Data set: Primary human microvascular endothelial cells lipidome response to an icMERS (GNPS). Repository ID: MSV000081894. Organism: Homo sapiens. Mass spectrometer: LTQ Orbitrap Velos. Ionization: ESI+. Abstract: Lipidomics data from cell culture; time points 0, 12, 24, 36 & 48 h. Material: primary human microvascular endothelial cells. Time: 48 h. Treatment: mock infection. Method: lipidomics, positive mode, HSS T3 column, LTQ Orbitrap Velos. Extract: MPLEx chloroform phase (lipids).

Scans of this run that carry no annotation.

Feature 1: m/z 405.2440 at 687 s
375.2502 / 614
321.1910 / 106
318.1802 / 11
303.1804 / 999
291.1932 / 215
274.1667 / 14
247.1177 / 11
220.1072 / 18
219.1235 / 32
170.1409 / 438
169.1330 / 108
155.1172 / 22
135.0660 / 25
109.1007 / 10

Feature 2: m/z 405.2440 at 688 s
387.2668 / 55
375.2494 / 816
331.1936 / 16
303.1940 / 999
170.1367 / 140
169.1638 / 40

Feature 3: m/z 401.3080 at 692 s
384.3224 / 999
383.3569 / 204
369.2871 / 17
356.2782 / 41
355.3157 / 19
345.2908 / 44
341.3328 / 13
338.2796 / 11
301.2085 / 353
300.2099 / 133
299.1618 / 76
271.3063 / 11
265.1353 / 48
201.0813 / 39
200.1479 / 23
199.1004 / 30

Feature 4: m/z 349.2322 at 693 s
332.3526 / 78
331.2814 / 999
321.3257 / 88
313.3249 / 82
303.3403 / 135
293.2239 / 64
291.2125 / 109
279.1562 / 287
275.2637 / 48
261.1022 / 48
249.1479 / 151
209.1548 / 46
199.1762 / 92
195.1685 / 59
191.2106 / 80
149.1516 / 75
136.0979 / 52
133.1051 / 47

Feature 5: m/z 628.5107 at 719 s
611.4135 / 52
610.4745 / 27
593.2792 / 21
517.3939 / 127
516.4061 / 999
515.4630 / 51
490.3807 / 28
489.3863 / 241
474.4930 / 54
403.2770 / 10
377.2585 / 28
140.1104 / 47

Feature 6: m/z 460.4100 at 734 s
443.4482 / 32
442.3963 / 18
415.3462 / 12
349.3030 / 86
348.3404 / 999
347.3224 / 64
321.3305 / 311
235.2500 / 10
209.2157 / 13
140.1287 / 123

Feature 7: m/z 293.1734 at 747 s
275.2097 / 999
265.2688 / 58
261.1792 / 48
257.2486 / 172
247.1537 / 91
237.0771 / 497
235.1495 / 83
219.1560 / 90
209.1217 / 76
191.1052 / 68
167.0665 / 84
165.1241 / 64
151.1354 / 50
149.0734 / 362
137.1349 / 50
127.0692 / 457
123.0948 / 98
109.0972 / 618

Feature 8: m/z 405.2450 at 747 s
387.3011 / 65
375.2643 / 820
331.2127 / 21
303.1969 / 999
170.1306 / 201
169.1291 / 57
155.1324 / 10

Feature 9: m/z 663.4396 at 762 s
655.1022 / 47
647.1530 / 32
646.4457 / 999
607.4389 / 209
603.4536 / 584
551.4142 / 55
550.4655 / 16

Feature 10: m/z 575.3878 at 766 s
566.9823 / 27
559.3536 / 187
558.3215 / 999
530.3901 / 11
529.2610 / 19
515.3234 / 220
462.5493 / 12

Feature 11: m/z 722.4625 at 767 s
714.1323 / 367
705.5208 / 999
693.0394 / 17
692.3727 / 126
661.4230 / 33
651.1219 / 73
617.3582 / 21
579.3746 / 20
397.0336 / 21
374.8678 / 16
353.0550 / 33
335.2758 / 33
317.3932 / 16
309.0242 / 25
291.2477 / 37
235.1310 / 19
221.1709 / 19
177.1421 / 19

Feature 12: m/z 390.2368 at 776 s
372.2203 / 17
362.2210 / 51
307.1333 / 169
306.1942 / 999
223.1035 / 44
